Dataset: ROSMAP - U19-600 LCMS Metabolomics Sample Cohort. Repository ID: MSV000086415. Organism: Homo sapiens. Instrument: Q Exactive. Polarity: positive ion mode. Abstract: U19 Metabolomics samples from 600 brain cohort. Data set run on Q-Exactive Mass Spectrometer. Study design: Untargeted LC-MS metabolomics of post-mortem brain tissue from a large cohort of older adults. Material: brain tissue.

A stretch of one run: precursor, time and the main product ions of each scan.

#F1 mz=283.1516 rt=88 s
(283.1517, 100) (164.9208, 35) (164.9301, 16) (142.1778, 8) (252.1945, 7) (116.8395, 7) (154.8234, 6) (192.9859, 6) (94.9104, 6) (96.9956, 5) (80.9335, 5)

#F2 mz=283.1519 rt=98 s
(283.1518, 100) (164.9209, 37) (265.1414, 15) (164.9307, 13) (199.7928, 6)

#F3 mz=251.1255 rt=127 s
(251.1253, 100) (153.0912, 7) (91.8884, 6) (86.0969, 5) (131.0480, 4) (192.1018, 4) (135.0805, 4) (150.0919, 3) (171.1014, 3) (223.0979, 3) (110.0481, 3) (132.0655, 3) (88.9829, 3) (56.9435, 3)

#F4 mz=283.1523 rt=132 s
(283.1517, 100) (70.0658, 10) (99.0445, 10) (89.0603, 8) (265.1418, 7) (117.0550, 7) (95.0862, 5) (261.0635, 4) (167.1065, 4) (86.0972, 4) (267.1438, 4) (164.9204, 4) (249.1260, 3) (225.1106, 3) (247.1330, 3) (109.0652, 3) (71.0499, 3) (246.1407, 3) (91.8882, 3) (118.0180, 3)

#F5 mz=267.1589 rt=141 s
(267.1573, 100) (209.1175, 81) (249.1485, 62) (149.0964, 51) (109.0654, 47) (99.0447, 45) (173.0964, 39) (231.1384, 35) (167.1069, 35) (191.1068, 34) (189.1277, 30) (123.0810, 25) (125.0599, 24) (95.0861, 23) (107.0860, 23) (213.1277, 22) (121.0651, 20) (141.0912, 20) (95.0497, 20) (101.0602, 19) (93.0706, 19) (85.0654, 19) (207.1385, 18) (121.1017, 18) (210.1206, 17) (81.0705, 16) (165.0913, 15) (83.0498, 15)

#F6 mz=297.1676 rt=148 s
(297.1673, 100) (99.0445, 4) (281.1369, 3) (279.1197, 3) (123.0810, 2) (95.0497, 2) (245.1163, 2) (149.0964, 2) (203.1920, 2) (203.1067, 2) (160.0472, 2) (55.0187, 2) (51.0398, 1)

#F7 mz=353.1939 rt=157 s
(353.1936, 100) (308.8996, 8) (293.1714, 8) (86.0971, 5) (145.9184, 4) (139.1119, 4) (237.8527, 4) (181.1505, 4) (89.9062, 4) (156.9296, 4) (311.0340, 3) (74.0633, 3)

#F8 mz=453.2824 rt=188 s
(453.2821, 100) (140.0684, 9) (435.2718, 5) (91.8873, 5) (426.7170, 4) (344.8659, 4) (159.8096, 4) (440.0406, 4) (310.6904, 3) (336.7130, 3) (107.0862, 3) (96.1338, 3)

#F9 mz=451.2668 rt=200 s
(451.2668, 100) (433.2566, 12) (435.2733, 10) (213.1121, 5) (272.1442, 5) (123.0811, 5) (223.7900, 4) (310.7799, 4) (251.1254, 4) (204.0560, 4) (201.0655, 4) (383.9991, 4) (227.1293, 4) (111.0805, 4) (85.9546, 4) (65.9100, 4) (103.9691, 3) (90.0260, 3)

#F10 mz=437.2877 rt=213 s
(437.2872, 100) (419.2756, 4) (145.1007, 4) (149.9586, 3) (344.3578, 3) (111.1076, 3) (160.8192, 2)

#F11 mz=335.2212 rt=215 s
(335.2194, 100) (80.9486, 16) (125.0966, 16) (95.0862, 9) (99.0448, 9) (90.9773, 9) (93.0705, 9) (107.0860, 7) (97.0655, 7) (91.8870, 7) (198.0318, 7) (91.8894, 7) (253.1808, 6) (285.7656, 6) (148.1297, 6) (81.0708, 6) (135.1171, 6) (137.0963, 6) (277.1442, 5) (312.0277, 5) (254.2950, 5) (97.1020, 5) (71.8998, 4) (65.9410, 4)

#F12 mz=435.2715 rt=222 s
(435.2716, 100) (419.2773, 7) (276.7304, 3) (270.7935, 3) (405.8860, 3) (275.1507, 3) (219.8834, 3) (85.9010, 3) (98.9467, 3) (92.9730, 3) (108.9260, 3) (100.9586, 3) (94.9561, 3) (191.1216, 3) (57.9701, 3) (51.0511, 3) (56.9019, 3)

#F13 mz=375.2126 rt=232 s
(375.2119, 100) (217.0813, 7) (172.1330, 6) (137.0962, 4) (123.0808, 4) (150.1700, 3) (341.1972, 3) (133.1015, 3) (90.9773, 3) (155.1063, 3) (64.0728, 3) (95.0860, 3) (249.7777, 3) (115.0461, 3) (67.0843, 2) (54.0518, 2)

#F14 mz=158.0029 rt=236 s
(125.0027, 100) (106.9924, 88) (97.0081, 51) (90.9772, 35) (128.9510, 32) (55.9352, 29) (113.9640, 21) (135.9455, 20) (78.9977, 19) (95.0861, 18) (146.9615, 10) (131.9745, 10) (90.9483, 8) (107.9508, 6) (72.0815, 6) (72.9379, 6) (153.9561, 6) (88.9690, 5) (98.0969, 5) (125.9615, 5) (158.0028, 5) (130.0080, 4) (114.9718, 4)

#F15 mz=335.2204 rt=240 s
(335.2196, 100) (80.9484, 11) (90.9772, 11) (123.0807, 7) (164.9201, 6) (95.0861, 6) (199.1488, 5) (152.1884, 5) (189.1282, 5) (255.2788, 5) (109.1020, 5) (93.0705, 5) (119.0862, 5) (172.1763, 5) (109.0652, 5) (141.0336, 5) (303.6707, 5) (79.0842, 4) (64.0016, 4)

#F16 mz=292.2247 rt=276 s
(292.2247, 100) (275.2009, 11) (91.8888, 6) (81.0704, 6) (277.2177, 6) (165.1281, 6) (123.0809, 5) (164.9201, 5) (121.1015, 5) (190.0233, 5) (189.1482, 5) (90.9771, 5) (131.0749, 4) (146.1067, 4) (143.8255, 4) (67.0552, 3)

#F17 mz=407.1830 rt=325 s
(407.1829, 100) (341.2060, 16) (90.9772, 13) (91.8881, 5) (323.1955, 4) (220.9346, 4) (173.9866, 4) (236.2395, 3) (159.1079, 3) (404.3736, 3) (181.8636, 3) (209.0231, 3) (87.0946, 3) (80.0829, 3)

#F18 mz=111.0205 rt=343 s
(87.0046, 100) (88.0048, 61) (97.0100, 30) (89.0025, 27) (98.0077, 16) (77.9994, 11) (96.0098, 10)

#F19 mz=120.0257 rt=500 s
(113.9640, 100) (59.0693, 96) (88.0047, 71) (79.0218, 68) (117.9598, 68) (59.0737, 67) (97.0101, 54) (60.0771, 51) (58.0659, 47) (98.0076, 44) (78.0375, 40) (109.8824, 34) (71.0297, 32)
